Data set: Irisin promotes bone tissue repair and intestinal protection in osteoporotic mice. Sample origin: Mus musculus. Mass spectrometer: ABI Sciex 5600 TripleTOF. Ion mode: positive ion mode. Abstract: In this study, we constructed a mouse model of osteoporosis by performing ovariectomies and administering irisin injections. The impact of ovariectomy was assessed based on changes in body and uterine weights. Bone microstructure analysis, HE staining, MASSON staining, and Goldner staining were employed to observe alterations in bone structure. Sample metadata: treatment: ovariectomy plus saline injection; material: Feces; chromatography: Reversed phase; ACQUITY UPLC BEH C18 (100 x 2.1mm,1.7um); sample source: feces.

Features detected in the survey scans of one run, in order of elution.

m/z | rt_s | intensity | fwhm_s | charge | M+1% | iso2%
486.230 | 335 | 1.8e6 | 8 | 1 | 26 | -
457.304 | 335 | 1.5e6 | 5 | - | - | -
436.342 | 335 | 1.3e6 | 5 | - | - | -
819.516 | 335 | 1.0e6 | 3 | - | - | -
418.244 | 335 | 1.0e6 | 3 | 2 | 51 | -
417.311 | 335 | 9.6e5 | 5 | - | - | -
835.480 | 335 | 9.4e5 | 3 | - | - | -
264.132 | 335 | 2.7e6 | 10 | 2 | 35 | -
248.157 | 335 | 1.6e6 | 6 | 2 | 34 | -
247.140 | 335 | 1.1e6 | 7 | - | - | -
427.353 | 336 | 3.6e6 | 8 | 1 | 23 | -
449.335 | 336 | 3.5e6 | 7 | 1 | 24 | -
432.238 | 337 | 6.7e6 | 5 | 1 | 26 | -
453.167 | 337 | 5.1e6 | 5 | 1 | 23 | -
119.086 | 337 | 4.2e6 | 12 | - | - | -
437.193 | 337 | 3.9e6 | 5 | 1 | 27 | -
135.080 | 337 | 1.8e6 | 18 | - | - | -
192.065 | 337 | 1.3e6 | 10 | - | - | -
267.195 | 337 | 1.2e6 | 11 | - | - | -
281.138 | 337 | 1.1e6 | 4 | - | - | -
514.317 | 337 | 1.1e6 | 7 | - | - | -
333.170 | 337 | 9.4e5 | 5 | - | - | -
265.269 | 337 | 2.3e6 | 8 | 2 | 49 | -
249.185 | 337 | 1.7e6 | 13 | - | - | -
329.215 | 337 | 1.5e6 | 22 | - | - | -
323.258 | 337 | 1.1e6 | 11 | - | - | -
323.222 | 338 | 2.8e6 | 5 | 1 | 18 | -
351.253 | 338 | 1.4e6 | 20 | - | - | -
99.014 | 338 | 8.9e5 | 9 | - | - | -
208.060 | 339 | 6.1e6 | 8 | 1 | 11 | -
162.055 | 339 | 3.9e6 | 9 | - | - | -
580.327 | 339 | 1.7e6 | 8 | 1 | 35 | -
354.337 | 339 | 3.0e6 | 7 | 1 | 23 | -
146.060 | 339 | 2.3e6 | 21 | - | - | -
406.295 | 340 | 5.3e6 | 6 | 1 | 29 | -
255.138 | 340 | 1.5e6 | 5 | 2 | 40 | -
234.625 | 340 | 1.2e6 | 5 | - | - | -
330.170 | 341 | 1.8e6 | 5 | - | - | -
432.383 | 341 | 1.2e6 | 3 | - | - | -
411.251 | 341 | 1.2e6 | 5 | - | - | -
439.356 | 341 | 9.3e5 | 8 | - | - | -
602.330 | 342 | 4.7e6 | 12 | 1 | 29 | -
183.080 | 342 | 3.7e6 | 221 | 1 | 15 | -
102.536 | 342 | 1.4e6 | 43 | - | - | -
110.522 | 342 | 1.8e6 | 5 | - | - | -
296.186 | 343 | 4.3e6 | 6 | 1 | 18 | -
227.128 | 343 | 2.6e6 | 6 | - | - | -
230.063 | 344 | 1.2e6 | 7 | - | - | -
142.026 | 344 | 1.0e6 | 14 | - | - | -
445.304 | 344 | 5.3e6 | 10 | 1 | 24 | -
409.342 | 344 | 2.6e6 | 6 | - | - | -
282.279 | 344 | 1.1e6 | 7 | - | - | -
149.096 | 345 | 3.3e6 | 16 | 1 | 12 | -
110.522 | 345 | 1.8e6 | 3 | - | - | -
97.992 | 345 | 1.5e6 | 77 | - | - | -
97.515 | 345 | 1.1e6 | 59 | - | - | -
405.311 | 347 | 6.0e6 | 8 | 1 | 25 | -
461.277 | 347 | 2.0e6 | 10 | - | - | -
398.762 | 347 | 1.5e6 | 24 | - | - | -
407.328 | 347 | 9.3e5 | 4 | - | - | -
90.526 | 348 | 1.0e7 | 78 | - | - | -
89.507 | 348 | 4.8e6 | 78 | - | - | -
99.531 | 348 | 2.9e6 | 82 | - | - | -
374.363 | 348 | 2.2e6 | 5 | 1 | 24 | -
320.295 | 348 | 9.4e5 | 5 | - | - | -
98.097 | 349 | 9.6e6 | 81 | - | - | -
109.023 | 349 | 1.6e6 | 76 | - | - | -
471.311 | 350 | 6.3e6 | 12 | 1 | 30 | -
102.536 | 350 | 1.6e6 | 11 | - | - | -
406.748 | 350 | 9.7e5 | 25 | - | - | -
81.521 | 351 | 4.6e6 | 56 | - | - | -
177.164 | 351 | 3.3e6 | 9 | 1 | 15 | -
139.018 | 351 | 1.3e6 | 52 | - | - | -
233.154 | 351 | 1.1e6 | 11 | - | - | -
413.342 | 351 | 1.0e6 | 6 | - | - | -
290.177 | 351 | 9.8e5 | 4 | - | - | -
251.164 | 352 | 2.3e6 | 6 | 1 | 15 | -
426.345 | 352 | 8.9e5 | 8 | - | - | -
111.020 | 353 | 8.2e6 | 47 | - | - | -
195.102 | 353 | 6.1e6 | 10 | 1 | 11 | -
468.309 | 353 | 2.4e6 | 8 | 1 | 25 | -
99.513 | 353 | 1.3e6 | 26 | - | - | -
167.070 | 353 | 1.2e6 | 10 | - | - | -
452.277 | 354 | 4.9e6 | 6 | 1 | 24 | -
415.321 | 354 | 4.3e6 | 7 | 1 | 31 | -
112.018 | 354 | 3.4e6 | 41 | - | - | -
443.353 | 354 | 2.9e6 | 9 | 1 | 30 | -
425.341 | 354 | 2.8e6 | 10 | - | - | -
110.522 | 354 | 1.8e6 | 13 | - | - | -
298.347 | 354 | 1.3e6 | 4 | - | - | -
253.216 | 354 | 1.2e6 | 7 | - | - | -
271.227 | 355 | 9.6e5 | 13 | - | - | -
309.242 | 355 | 3.6e6 | 6 | 1 | 22 | -
327.253 | 355 | 3.1e6 | 7 | 1 | 21 | -
345.264 | 356 | 1.3e6 | 8 | - | - | -
367.368 | 357 | 2.0e6 | 4 | 1 | 25 | -
281.247 | 357 | 1.9e6 | 10 | 1 | 18 | -
268.115 | 357 | 1.3e6 | 6 | 2 | 31 | -
260.129 | 358 | 1.6e6 | 6 | 1 | 25 | -
361.237 | 358 | 2.5e6 | 7 | 1 | 29 | -
422.266 | 358 | 1.0e6 | 13 | - | - | -
427.321 | 359 | 2.9e6 | 7 | 1 | 36 | -
84.285 | 360 | 1.5e6 | 32 | - | - | -
87.399 | 360 | 1.4e6 | 4 | - | - | -
257.153 | 360 | 9.1e6 | 23 | 2 | 29 | -
427.357 | 360 | 1.9e6 | 8 | 1 | 33 | -
236.640 | 360 | 1.4e6 | 23 | - | - | -
87.287 | 361 | 4.6e6 | 4 | - | - | -
385.342 | 361 | 1.9e6 | 6 | - | - | -
287.222 | 361 | 1.1e6 | 6 | - | - | -
87.286 | 361 | 9.5e5 | 10 | - | - | -
269.211 | 362 | 1.0e6 | 8 | - | - | -
488.246 | 362 | 3.3e6 | 20 | 1 | 37 | -
443.316 | 362 | 1.4e6 | 17 | 1 | 31 | -
358.263 | 362 | 1.1e6 | 7 | - | - | -
582.342 | 363 | 5.2e6 | 8 | 1 | 36 | -
328.321 | 363 | 3.4e6 | 4 | 1 | 23 | -
412.273 | 363 | 3.4e6 | 16 | 2 | 63 | -
312.326 | 363 | 3.3e6 | 4 | 1 | 20 | -
353.269 | 363 | 2.8e6 | 15 | 1 | 22 | -
432.368 | 363 | 1.2e6 | 8 | - | - | -
466.293 | 364 | 6.5e6 | 5 | 1 | 28 | -
608.419 | 364 | 4.6e6 | 9 | 2 | 72 | -
121.101 | 364 | 3.0e6 | 6 | - | - | -
531.272 | 364 | 1.7e6 | 17 | - | - | -
703.574 | 364 | 1.6e6 | 29 | - | - | -
529.272 | 364 | 1.1e6 | 18 | - | - | -
469.331 | 364 | 9.2e5 | 8 | - | - | -
87.399 | 365 | 8.5e6 | 5 | - | - | -
95.086 | 365 | 4.0e6 | 8 | - | - | -
203.179 | 365 | 3.2e6 | 14 | 1 | 22 | -
839.511 | 365 | 3.1e6 | 8 | 1 | 58 | 30
93.070 | 365 | 2.7e6 | 6 | - | - | -
181.122 | 365 | 2.5e6 | 10 | - | - | -
87.511 | 365 | 2.1e6 | 3 | - | - | -
275.200 | 365 | 2.1e6 | 16 | - | - | -
398.304 | 365 | 2.1e6 | 10 | 1 | 40 | -
99.136 | 365 | 1.6e6 | 3 | - | - | -
823.544 | 365 | 1.6e6 | 6 | 1 | 62 | -
81.070 | 365 | 6.8e6 | 129 | - | - | -
215.179 | 365 | 6.8e6 | 7 | 1 | 16 | -
243.211 | 365 | 6.7e6 | 7 | 1 | 21 | -
105.070 | 365 | 6.0e6 | 5 | 1 | 11 | -
195.138 | 365 | 5.8e6 | 11 | 1 | 16 | -
321.257 | 365 | 5.2e6 | 8 | 1 | 29 | -
119.086 | 365 | 5.1e6 | 9 | 1 | 11 | -
135.117 | 365 | 4.5e6 | 10 | 1 | 13 | -
133.101 | 365 | 4.5e6 | 6 | - | - | -
767.581 | 365 | 4.3e6 | 6 | 1 | 60 | 21
189.164 | 365 | 4.2e6 | 10 | 1 | 17 | -
415.281 | 365 | 4.1e6 | 6 | 1 | 31 | -
147.117 | 365 | 4.0e6 | 8 | 1 | 13 | -
175.148 | 365 | 3.9e6 | 10 | 1 | 17 | -
149.132 | 365 | 2.8e6 | 11 | - | - | -
247.169 | 365 | 2.6e6 | 8 | 1 | 21 | -
410.327 | 365 | 2.5e6 | 5 | - | - | -
207.138 | 365 | 2.4e6 | 12 | - | - | -
201.164 | 365 | 2.3e6 | 9 | - | - | -
237.185 | 365 | 2.3e6 | 10 | - | - | -
122.081 | 365 | 2.1e6 | 30 | - | - | -
261.185 | 365 | 2.0e6 | 8 | - | - | -
131.085 | 365 | 2.0e6 | 8 | - | - | -
163.148 | 365 | 1.9e6 | 11 | - | - | -
249.185 | 365 | 1.6e6 | 13 | - | - | -
431.255 | 365 | 1.5e6 | 5 | - | - | -
804.557 | 365 | 1.5e6 | 10 | 2 | 98 | -
117.070 | 365 | 1.3e6 | 8 | - | - | -
193.122 | 365 | 1.2e6 | 9 | - | - | -
89.319 | 365 | 1.2e6 | 12 | - | - | -
209.153 | 365 | 1.0e6 | 14 | - | - | -
462.259 | 365 | 9.9e5 | 13 | - | - | -
490.246 | 365 | 9.7e5 | 17 | - | - | -
91.055 | 366 | 7.7e6 | 8 | 1 | 7 | -
118.065 | 366 | 5.6e6 | 10 | 1 | 12 | -
832.569 | 366 | 5.4e6 | 11 | 1 | 50 | -
221.154 | 366 | 4.5e6 | 17 | 1 | 16 | -
107.086 | 366 | 4.4e6 | 12 | - | - | -
229.195 | 366 | 4.2e6 | 8 | 1 | 24 | -
780.551 | 366 | 3.3e6 | 13 | 1 | 57 | -
161.132 | 366 | 3.1e6 | 12 | 1 | 14 | -
432.786 | 366 | 2.3e6 | 15 | 2 | 47 | -
145.101 | 366 | 2.0e6 | 9 | - | - | -
167.107 | 366 | 1.8e6 | 9 | - | - | -
159.117 | 366 | 1.8e6 | 12 | - | - | -
263.200 | 366 | 1.6e6 | 11 | - | - | -
604.324 | 366 | 1.5e6 | 6 | 1 | 42 | -
224.128 | 366 | 1.4e6 | 20 | - | - | -
187.148 | 366 | 1.3e6 | 9 | - | - | -
564.331 | 366 | 1.2e6 | 8 | - | - | -
805.559 | 366 | 1.2e6 | 11 | 2 | 48 | -
482.347 | 366 | 9.7e5 | 8 | - | - | -
173.132 | 366 | 9.2e5 | 9 | - | - | -
192.065 | 367 | 4.2e6 | 8 | - | - | -
146.060 | 367 | 4.0e6 | 10 | - | - | -
413.266 | 367 | 3.7e6 | 6 | 1 | 29 | -
140.068 | 367 | 1.7e6 | 13 | - | - | -
301.216 | 367 | 1.3e6 | 17 | - | - | -
451.319 | 367 | 8.9e5 | 12 | - | - | -
337.252 | 367 | 3.1e6 | 5 | 1 | 27 | 20
429.240 | 367 | 2.7e6 | 5 | 1 | 30 | -
607.412 | 367 | 1.5e6 | 7 | 2 | 88 | -
245.645 | 367 | 1.4e6 | 20 | - | - | -
363.337 | 367 | 1.3e6 | 5 | - | - | -
366.337 | 367 | 1.2e6 | 6 | - | - | -
87.064 | 367 | 1.2e6 | 6 | - | - | -
400.342 | 368 | 7.8e6 | 4 | 1 | 27 | -
411.265 | 368 | 1.6e6 | 8 | 2 | 56 | -
445.203 | 368 | 9.5e5 | 8 | - | - | -
256.146 | 369 | 1.3e6 | 13 | - | - | -
293.211 | 370 | 8.0e6 | 9 | 1 | 21 | -
334.310 | 370 | 2.0e6 | 6 | 1 | 26 | -
343.248 | 370 | 1.2e6 | 6 | - | - | -
358.263 | 371 | 9.6e5 | 8 | - | - | -
494.324 | 371 | 3.9e6 | 7 | 1 | 34 | -
332.331 | 371 | 2.0e6 | 4 | - | - | -
437.305 | 371 | 1.6e6 | 7 | - | - | -
397.310 | 371 | 1.2e6 | 18 | - | - | -
757.528 | 371 | 1.1e6 | 8 | - | - | -
455.316 | 372 | 4.3e6 | 10 | 1 | 30 | -
391.246 | 373 | 9.8e5 | 11 | - | - | -
478.293 | 374 | 6.4e6 | 6 | 1 | 25 | -
502.293 | 374 | 1.0e6 | 6 | - | - | -
313.274 | 374 | 2.8e6 | 6 | 1 | 16 | -
331.284 | 374 | 1.2e6 | 19 | - | - | -
411.358 | 375 | 3.3e6 | 5 | 1 | 23 | -
616.346 | 376 | 5.3e6 | 8 | 1 | 26 | -
439.321 | 376 | 3.9e6 | 6 | 1 | 32 | -
415.320 | 376 | 1.7e6 | 14 | 1 | 26 | -
337.237 | 376 | 9.7e5 | 15 | - | - | -
411.326 | 376 | 9.6e5 | 7 | - | - | -
417.296 | 377 | 2.1e6 | 6 | 1 | 20 | -
309.682 | 377 | 1.7e6 | 4 | 2 | 31 | -
256.300 | 378 | 1.8e6 | 6 | - | - | -
279.284 | 378 | 1.3e6 | 11 | 2 | 37 | -
200.201 | 378 | 1.0e6 | 12 | - | - | -
454.329 | 378 | 9.0e5 | 7 | - | - | -
426.358 | 379 | 4.1e6 | 6 | - | - | -
399.326 | 379 | 1.7e6 | 17 | 1 | 30 | -
110.522 | 381 | 1.7e6 | 5 | - | - | -
270.316 | 381 | 1.0e6 | 7 | - | - | -
255.232 | 383 | 8.6e6 | 12 | 1 | 19 | -
113.964 | 383 | 2.2e6 | 87 | - | - | -
237.221 | 383 | 1.8e6 | 13 | 1 | 23 | -
110.522 | 383 | 1.7e6 | 6 | - | - | -
469.294 | 383 | 1.1e6 | 13 | - | - | -
269.211 | 383 | 9.6e5 | 23 | - | - | -
313.237 | 385 | 4.7e6 | 6 | 1 | 21 | -
196.609 | 385 | 1.4e6 | 6 | 2 | 24 | -
367.156 | 385 | 1.3e6 | 6 | - | - | -
217.122 | 385 | 1.3e6 | 6 | 2 | 20 | -
408.183 | 385 | 1.2e6 | 5 | - | - | -
225.185 | 385 | 1.1e6 | 8 | - | - | -
452.277 | 386 | 9.8e5 | 6 | - | - | -
457.367 | 387 | 3.8e6 | 5 | 1 | 29 | -
439.357 | 387 | 2.3e6 | 5 | 1 | 28 | -
482.324 | 387 | 1.5e6 | 6 | 1 | 27 | -
443.316 | 387 | 1.5e6 | 6 | 1 | 28 | -
97.992 | 387 | 1.3e6 | 103 | - | - | -
154.990 | 388 | 4.9e6 | 124 | - | - | -
321.242 | 388 | 2.0e6 | 26 | 1 | 20 | -
102.536 | 388 | 1.5e6 | 89 | - | - | -
109.023 | 388 | 1.3e6 | 129 | - | - | -
471.311 | 388 | 1.2e6 | 11 | - | - | -
425.305 | 388 | 3.1e6 | 7 | 1 | 30 | -
303.232 | 389 | 4.5e6 | 23 | 1 | 21 | -
89.507 | 389 | 4.4e6 | 136 | - | - | -
371.295 | 389 | 1.5e6 | 9 | 1 | 29 | -
97.515 | 389 | 1.0e6 | 101 | - | - | -
484.267 | 389 | 9.8e5 | 13 | - | - | -
90.526 | 390 | 9.6e6 | 123 | - | - | -
94.045 | 390 | 3.1e6 | 111 | - | - | -
82.538 | 390 | 2.0e6 | 74 | - | - | -
544.340 | 390 | 1.2e6 | 6 | 1 | 31 | -
462.298 | 391 | 2.3e6 | 6 | 1 | 25 | -
326.378 | 392 | 9.9e5 | 6 | - | - | -
600.351 | 393 | 2.4e6 | 8 | 1 | 32 | -
473.326 | 393 | 1.8e6 | 8 | 1 | 28 | -
351.251 | 394 | 4.9e6 | 6 | 1 | 17 | -
81.521 | 394 | 4.7e6 | 115 | - | - | -
297.242 | 394 | 4.1e6 | 8 | 1 | 18 | -
370.295 | 394 | 2.7e6 | 5 | - | - | -
293.248 | 394 | 2.5e6 | 6 | 1 | 22 | -
167.013 | 394 | 1.9e6 | 111 | - | - | -
261.221 | 394 | 1.6e6 | 6 | - | - | -
374.327 | 394 | 1.4e6 | 7 | - | - | -
204.625 | 394 | 1.0e6 | 6 | - | - | -
346.295 | 394 | 1.0e6 | 6 | - | - | -
367.225 | 394 | 1.0e6 | 5 | - | - | -
371.258 | 395 | 4.6e6 | 5 | 1 | 26 | -
110.522 | 395 | 1.7e6 | 14 | - | - | -
125.986 | 395 | 1.0e6 | 101 | - | - | -
314.342 | 397 | 3.3e6 | 6 | 1 | 23 | -
139.018 | 397 | 1.2e6 | 109 | - | - | -
99.014 | 398 | 9.9e5 | 30 | - | - | -
327.232 | 398 | 9.3e5 | 23 | - | - | -
267.137 | 398 | 2.3e6 | 6 | 2 | 29 | -
275.123 | 398 | 1.9e6 | 6 | 2 | 37 | -
485.326 | 400 | 9.2e5 | 7 | - | - | -
122.547 | 400 | 9.3e5 | 111 | - | - | -
177.164 | 402 | 5.4e6 | 5 | 1 | 15 | -
466.293 | 402 | 2.5e6 | 6 | 1 | 22 | -
309.682 | 402 | 2.2e6 | 10 | 2 | 42 | -
421.310 | 402 | 1.4e6 | 5 | 1 | 29 | -
431.312 | 403 | 1.4e6 | 8 | 1 | 26 | -
235.169 | 405 | 4.2e6 | 12 | 1 | 18 | -
353.269 | 405 | 4.4e6 | 10 | 1 | 21 | -
411.326 | 405 | 1.5e6 | 9 | 1 | 29 | -
371.279 | 405 | 1.4e6 | 8 | - | - | -
393.261 | 405 | 1.2e6 | 7 | - | - | -
271.227 | 407 | 3.3e6 | 10 | 1 | 18 | -
110.522 | 407 | 1.8e6 | 11 | - | - | -
353.177 | 409 | 2.7e6 | 14 | 1 | 22 | 21
389.269 | 409 | 1.5e6 | 6 | - | - | -
199.169 | 409 | 1.5e6 | 22 | - | - | -
225.185 | 409 | 8.9e5 | 17 | - | - | -
245.226 | 409 | 2.5e6 | 12 | - | - | -
229.240 | 409 | 1.7e6 | 6 | 2 | 32 | -
111.117 | 409 | 1.6e6 | 28 | - | - | -
189.619 | 409 | 1.4e6 | 14 | - | - | -
97.102 | 409 | 1.3e6 | 15 | - | - | -
83.086 | 409 | 1.2e6 | 18 | - | - | -
185.154 | 409 | 1.0e6 | 16 | - | - | -
165.127 | 409 | 8.9e5 | 16 | - | - | -
425.342 | 410 | 3.4e6 | 9 | 1 | 29 | -
179.143 | 410 | 1.6e6 | 15 | - | - | -
193.159 | 410 | 1.4e6 | 22 | - | - | -
323.258 | 410 | 1.4e6 | 17 | 1 | 22 | -
457.473 | 410 | 1.2e6 | 6 | - | - | -
451.314 | 410 | 1.1e6 | 7 | 2 | 53 | -
305.247 | 410 | 9.3e5 | 38 | - | - | -
443.352 | 411 | 9.7e6 | 6 | 1 | 28 | 4
840.567 | 411 | 1.7e6 | 6 | 1 | 48 | -
433.331 | 411 | 9.9e5 | 13 | - | - | -
317.209 | 411 | 9.1e5 | 14 | - | - | -
468.309 | 412 | 8.1e6 | 8 | 1 | 26 | -
626.367 | 412 | 1.2e6 | 12 | 1 | 41 | -
429.301 | 412 | 9.1e5 | 5 | - | - | -
796.542 | 412 | 3.8e6 | 6 | 1 | 48 | 16
258.243 | 412 | 1.6e6 | 13 | - | - | -
817.470 | 412 | 9.2e5 | 5 | - | - | -
779.514 | 412 | 9.0e5 | 6 | - | - | -
366.722 | 413 | 2.6e6 | 6 | 2 | 51 | -
801.497 | 413 | 1.2e6 | 6 | 1 | 35 | -
752.515 | 414 | 8.1e6 | 6 | 1 | 45 | 13
757.470 | 414 | 2.2e6 | 6 | 1 | 33 | -
735.489 | 414 | 1.7e6 | 9 | 1 | 47 | -
110.522 | 414 | 1.5e6 | 3 | - | - | -
773.445 | 414 | 1.5e6 | 6 | 1 | 57 | -
391.368 | 414 | 9.2e5 | 6 | - | - | -
428.373 | 414 | 1.9e6 | 6 | 1 | 31 | -
713.444 | 415 | 3.5e6 | 7 | 1 | 37 | -
691.462 | 415 | 3.5e6 | 6 | 1 | 47 | -
729.418 | 415 | 2.7e6 | 7 | 1 | 43 | 14
284.331 | 415 | 1.3e6 | 8 | - | - | -
365.208 | 415 | 1.1e6 | 6 | - | - | -
249.185 | 416 | 1.3e6 | 18 | - | - | -
343.195 | 416 | 1.1e6 | 7 | 2 | 42 | -
647.436 | 416 | 5.1e6 | 6 | 1 | 40 | 10
669.419 | 416 | 4.9e6 | 7 | 1 | 39 | -
685.393 | 416 | 3.3e6 | 8 | 1 | 39 | 14
603.411 | 418 | 8.0e6 | 6 | 1 | 34 | 8
625.392 | 418 | 7.5e6 | 6 | 1 | 37 | 9
641.366 | 418 | 4.8e6 | 5 | 1 | 33 | 13
321.182 | 418 | 1.5e6 | 5 | - | - | -
648.468 | 418 | 1.1e6 | 5 | 1 | 40 | -
99.531 | 418 | 2.6e6 | 123 | - | - | -
497.324 | 418 | 2.4e6 | 98 | 1 | 28 | -
210.133 | 418 | 1.6e6 | 17 | - | - | -
581.366 | 419 | 9.0e6 | 5 | 1 | 30 | 6
597.339 | 419 | 5.4e6 | 6 | 1 | 27 | 9
330.264 | 419 | 4.1e6 | 5 | 1 | 20 | -
604.442 | 419 | 1.6e6 | 5 | 1 | 38 | -
259.139 | 419 | 9.6e5 | 5 | - | - | -
359.294 | 420 | 1.9e6 | 5 | 1 | 23 | -
299.169 | 420 | 1.5e6 | 10 | 2 | 28 | -
553.314 | 421 | 3.7e6 | 10 | 1 | 33 | -
560.416 | 421 | 1.8e6 | 10 | 1 | 30 | -
277.156 | 421 | 1.6e6 | 6 | - | - | -
110.522 | 421 | 1.6e6 | 7 | - | - | -
471.332 | 421 | 9.3e6 | 8 | 1 | 30 | 5
509.287 | 422 | 2.8e6 | 10 | 1 | 28 | -
516.390 | 422 | 2.0e6 | 11 | - | - | -
227.128 | 422 | 1.9e6 | 10 | - | - | -
255.143 | 422 | 1.0e6 | 6 | - | - | -
449.287 | 423 | 9.0e6 | 10 | 1 | 27 | 5
427.306 | 423 | 7.7e6 | 8 | 1 | 28 | -
400.306 | 423 | 7.7e6 | 10 | 1 | 26 | -
383.279 | 423 | 5.4e6 | 9 | 1 | 26 | -
405.261 | 423 | 5.1e6 | 9 | 1 | 23 | -
356.279 | 423 | 1.9e6 | 10 | - | - | -
472.363 | 423 | 1.9e6 | 12 | 1 | 32 | -
465.261 | 423 | 1.8e6 | 11 | 1 | 27 | -
322.274 | 423 | 1.4e6 | 9 | - | - | -
428.338 | 423 | 8.9e5 | 12 | 1 | 36 | -
440.313 | 424 | 2.3e6 | 6 | 1 | 21 | -
405.300 | 424 | 1.0e6 | 8 | - | - | -
111.039 | 425 | 5.6e6 | 131 | - | - | -
253.216 | 425 | 1.1e6 | 10 | - | - | -
494.324 | 428 | 6.2e6 | 8 | 1 | 27 | -
296.147 | 428 | 1.4e6 | 9 | 2 | 31 | -
